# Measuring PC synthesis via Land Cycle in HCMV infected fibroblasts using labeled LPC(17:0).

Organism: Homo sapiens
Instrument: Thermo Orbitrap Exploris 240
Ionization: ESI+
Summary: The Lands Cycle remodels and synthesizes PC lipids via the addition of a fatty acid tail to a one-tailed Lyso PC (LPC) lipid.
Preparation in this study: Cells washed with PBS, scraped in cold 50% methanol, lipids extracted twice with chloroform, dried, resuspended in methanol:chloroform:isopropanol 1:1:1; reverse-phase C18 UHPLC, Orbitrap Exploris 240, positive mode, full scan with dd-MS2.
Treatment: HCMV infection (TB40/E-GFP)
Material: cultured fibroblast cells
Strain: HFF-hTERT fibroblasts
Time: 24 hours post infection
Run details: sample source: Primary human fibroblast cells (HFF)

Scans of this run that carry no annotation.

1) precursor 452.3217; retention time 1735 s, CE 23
128.0673,15  202.0779,100
211.0806,15  382.3549,14

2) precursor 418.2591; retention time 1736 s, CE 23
98.0349,98  102.9221,100
154.1599,88  183.2227,90
217.7651,81

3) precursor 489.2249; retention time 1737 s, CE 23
54.9451,5  59.0060,6
114.0354,6  158.0016,6
264.7804,6  290.1252,5
318.8402,6  400.9858,7
489.2252,100

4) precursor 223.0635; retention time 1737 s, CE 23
52.9076,26  92.0129,29
109.9166,31  139.9831,26
223.0636,100

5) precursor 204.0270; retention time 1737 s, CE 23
63.0435,12  204.0270,100

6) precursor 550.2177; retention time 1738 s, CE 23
160.1224,81  263.8956,88
285.1289,100  341.3494,84
378.3942,87  469.8967,82

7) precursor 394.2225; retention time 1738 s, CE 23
76.1075,41  86.0058,39
133.1560,44  159.0310,46
168.1183,40  228.9681,100
261.9996,51

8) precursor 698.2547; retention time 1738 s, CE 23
83.9601,62  142.1447,73
295.1027,100  364.4148,68
378.0070,63  410.9375,68
459.2257,66  476.5583,72
541.7857,65

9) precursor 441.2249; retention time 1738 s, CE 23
50.3035,3  52.8605,4
53.1092,3  65.0938,3
65.1951,3  68.5523,3
120.4582,4  122.3146,4
149.2664,4  176.5624,3
244.5560,3  441.2243,100

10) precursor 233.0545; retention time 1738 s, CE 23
77.9866,16  78.0810,14
88.9781,27  228.9612,61
233.0542,100

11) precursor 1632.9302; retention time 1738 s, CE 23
178.3921,51  178.7083,52
202.0893,100  228.9684,52
231.8460,59  489.7337,58
532.2747,57  584.4169,50
677.4022,55  689.7200,52
747.1257,60  1182.2126,66
1377.7755,61

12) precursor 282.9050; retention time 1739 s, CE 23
174.9053,88  199.9188,95
228.9621,100

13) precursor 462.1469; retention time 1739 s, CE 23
58.9297,58  103.0159,57
113.9087,51  148.1025,48
202.0894,100  287.1752,49

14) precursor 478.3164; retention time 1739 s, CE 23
246.0911,96  342.7043,81
356.2249,87  357.2324,100

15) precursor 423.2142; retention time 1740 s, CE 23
131.8224,8  149.0930,8
149.9384,7  195.1029,7
228.9727,9  231.8839,10
284.3502,8  341.2195,8
367.3229,8  421.1430,9
423.2135,100

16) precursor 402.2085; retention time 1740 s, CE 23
130.0006,93  135.1420,83
150.0374,99  175.8255,85
276.1813,100  303.2849,93
338.0684,89

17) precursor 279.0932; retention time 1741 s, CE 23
53.0346,5  75.9086,5
128.8494,4  228.9583,5
228.9712,7  262.0949,4
279.0931,100

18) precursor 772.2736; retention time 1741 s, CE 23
80.9479,64  89.9706,46
107.9670,100  161.1053,45
173.1699,46  193.2321,47
319.3785,47  521.7604,51
548.5352,45  756.2532,52

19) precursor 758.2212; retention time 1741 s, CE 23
114.0014,6  149.0449,13
192.1009,5  221.0847,15
225.0433,8  228.9713,7
239.0952,15  281.0509,37
295.1037,10  299.0616,100
341.0175,9  346.2549,5
355.0695,50  359.0278,31
415.0370,42  429.0888,60
503.1066,59  758.2213,6

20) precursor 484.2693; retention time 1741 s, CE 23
66.0968,28  108.9163,27
160.0087,36  202.0895,58
228.9588,100  228.9744,75
472.5142,35  484.2756,56

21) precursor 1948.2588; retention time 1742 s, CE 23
162.8360,84  165.3642,90
169.6268,87  190.8515,82
228.9643,99  297.3101,85
352.2895,77  615.4579,84
762.5162,88  1086.3462,83
1097.1248,89  1647.7006,100
1745.7794,91  1819.0121,99

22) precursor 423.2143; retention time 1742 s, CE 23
63.0452,96  80.0772,91
338.0495,99  350.2851,90
362.1167,84  393.2613,100

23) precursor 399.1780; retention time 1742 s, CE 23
70.0060,2  105.0617,2
112.8948,2  152.8108,2
234.8578,2  395.1447,2
399.1773,100

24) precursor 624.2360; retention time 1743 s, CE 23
109.1050,86  247.9601,93
267.9750,91  359.1885,99
367.2943,87  420.6525,100

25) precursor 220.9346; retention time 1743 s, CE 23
59.0507,22  90.9769,100

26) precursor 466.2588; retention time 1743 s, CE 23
66.8959,36  90.0785,41
162.1103,34  166.9556,37
202.0896,66  228.9585,100
228.9740,86

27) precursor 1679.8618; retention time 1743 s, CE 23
191.0571,73  209.7275,72
228.9678,100  274.0429,71
840.0589,83  1115.2928,96
1213.9790,91  1471.4128,86

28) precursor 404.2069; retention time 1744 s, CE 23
173.1313,76  180.9177,84
193.8117,95  229.8377,100
238.1764,91  259.1348,80
276.8398,77  322.0364,89
336.9642,92

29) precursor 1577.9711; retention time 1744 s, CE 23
438.6533,100  467.8050,78
501.0480,95  535.4507,85
589.4437,94  812.2708,93
928.1683,93  1015.7725,94

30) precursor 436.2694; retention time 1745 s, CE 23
51.8728,91  57.2401,81
60.1705,79  73.1608,78
92.5776,93  159.4045,76
265.4904,80  295.8506,100
318.5454,93  395.9984,93

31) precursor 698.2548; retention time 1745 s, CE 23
182.0530,100  381.0338,92
443.1980,91  620.8962,98
635.2388,97  645.7753,82

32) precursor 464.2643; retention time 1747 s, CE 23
95.0264,31  217.1378,34
228.9582,82  228.9738,100
239.8125,37  244.2533,31
312.8262,35

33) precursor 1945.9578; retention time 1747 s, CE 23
150.4286,83  164.2206,70
270.5759,92  272.7403,70
301.4844,79  410.4532,69
576.2272,79  592.4835,77
608.6620,80  625.1537,86
755.3944,100  756.8060,84
1207.7598,87  1369.4952,79

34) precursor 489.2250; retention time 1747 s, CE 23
112.1501,5  162.9239,6
192.0252,6  202.0894,10
257.1572,6  267.7924,5
367.3728,7  489.2247,100

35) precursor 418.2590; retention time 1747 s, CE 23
66.0228,47  112.1018,49
131.0562,54  151.8702,52
202.0894,97  228.9692,100
247.8649,49  278.2619,49
281.8598,52  333.2008,53

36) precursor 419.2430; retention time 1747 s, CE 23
76.0245,48  149.8172,42
162.9562,45  202.0894,100
203.1581,43  231.9878,51
367.3139,45

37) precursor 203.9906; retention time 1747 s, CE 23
49.0226,14  70.8796,13
176.1661,16  203.9904,100

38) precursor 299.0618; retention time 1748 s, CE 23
56.0543,62  64.8968,61
119.0483,61  225.1276,100
283.2894,65  299.0619,81

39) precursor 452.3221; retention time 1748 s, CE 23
80.8949,94  107.9863,92
125.0159,94  165.1296,94
212.0465,85  268.0323,100
306.9635,90  416.9245,85

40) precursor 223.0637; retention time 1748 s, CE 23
103.1234,22  164.7970,19
202.0777,100  203.0826,24
216.0570,18  223.0636,91

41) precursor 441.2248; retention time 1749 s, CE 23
53.0394,4  202.0780,15
228.9644,6  390.7646,4
441.2245,100

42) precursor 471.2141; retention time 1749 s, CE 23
65.9217,17  103.9776,15
202.0780,100  203.0822,20
251.8995,15  348.7950,14
373.8543,14  437.0220,20
440.7576,16  457.6760,16
471.2153,71

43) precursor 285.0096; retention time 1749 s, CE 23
76.0468,16  136.1300,15
202.0776,100  228.9658,85

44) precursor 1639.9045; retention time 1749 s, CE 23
197.6759,17  202.0777,100
209.5573,18  231.0685,22
249.9873,18  264.1581,17
265.1454,17  268.0380,17
285.9267,17  522.6573,20
1307.3690,19  1562.8717,21

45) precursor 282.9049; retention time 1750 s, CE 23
71.9063,15  95.0644,15
152.1379,16  174.0853,18
202.0775,100

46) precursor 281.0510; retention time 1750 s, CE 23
91.9691,16  128.9034,18
197.1231,16  202.0775,100
203.0811,28  228.9706,29
267.1809,16  278.1047,19
281.0515,69

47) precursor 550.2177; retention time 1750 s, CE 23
65.0681,18  174.9736,19
202.0778,100  210.7518,19
228.9667,20  264.7305,18
419.0345,19

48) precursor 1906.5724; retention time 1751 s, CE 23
202.0777,100  216.3985,14
217.2026,16  305.1137,19
311.8579,15  410.0569,18
497.9664,21  595.8801,16
1142.7450,16  1225.0861,19
1400.1733,17  1663.1421,16

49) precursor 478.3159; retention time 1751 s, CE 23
109.0665,17  159.9450,17
202.0775,95  203.0816,20
228.9617,100

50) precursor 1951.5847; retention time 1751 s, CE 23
202.0775,100  228.1261,18
261.5919,20  292.4324,19
395.0846,21  406.9605,20
761.1059,20  895.9874,22
999.2422,21  1908.6354,22

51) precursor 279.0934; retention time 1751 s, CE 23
58.0996,5  69.6823,4
107.4216,5  120.8142,6
125.6214,5  136.6677,4
164.2411,4  174.2212,5
202.0894,8  279.0931,100

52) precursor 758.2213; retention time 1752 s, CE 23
149.0452,14  167.0559,7
202.0893,10  221.0852,14
225.0432,14  228.9716,7
239.0952,17  281.0508,36
295.1028,13  299.0616,100
299.0823,10  341.0175,9
355.0699,56  359.0286,49
415.0368,46  429.0880,62
503.1073,62  758.2173,12

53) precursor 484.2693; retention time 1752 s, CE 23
71.8825,27  199.8817,30
202.0273,37  202.0894,47
228.9710,58  484.2762,100

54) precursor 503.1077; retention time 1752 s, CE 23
57.0520,38  167.0558,49
199.1723,39  206.1453,41
228.9635,51  281.0521,49
299.0618,100  371.8525,37
415.0364,77

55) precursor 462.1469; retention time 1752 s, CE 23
68.9023,76  82.9449,83
155.8536,73  228.9684,100
250.9866,84  279.9401,78

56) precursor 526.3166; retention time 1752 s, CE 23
55.9261,79  69.0312,83
88.9777,100  94.8713,86
191.1072,98  269.8576,93
388.0798,99  399.4368,91

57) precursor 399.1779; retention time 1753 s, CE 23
89.8624,2  124.9010,2
183.2146,2  210.0831,3
222.8105,3  367.8672,3
399.1773,100

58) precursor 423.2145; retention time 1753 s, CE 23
71.0055,6  228.9689,7
243.9193,5  261.7874,8
348.9319,6  366.0388,6
423.2144,100

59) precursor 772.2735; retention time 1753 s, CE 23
121.0525,83  211.8569,93
231.7705,96  331.2247,86
369.1237,99  416.7714,89
532.2503,100  540.5154,96

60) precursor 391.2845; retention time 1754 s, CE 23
75.0405,68  84.9017,72
139.9748,76  148.0270,82
228.9571,86  228.9703,100
251.2565,88
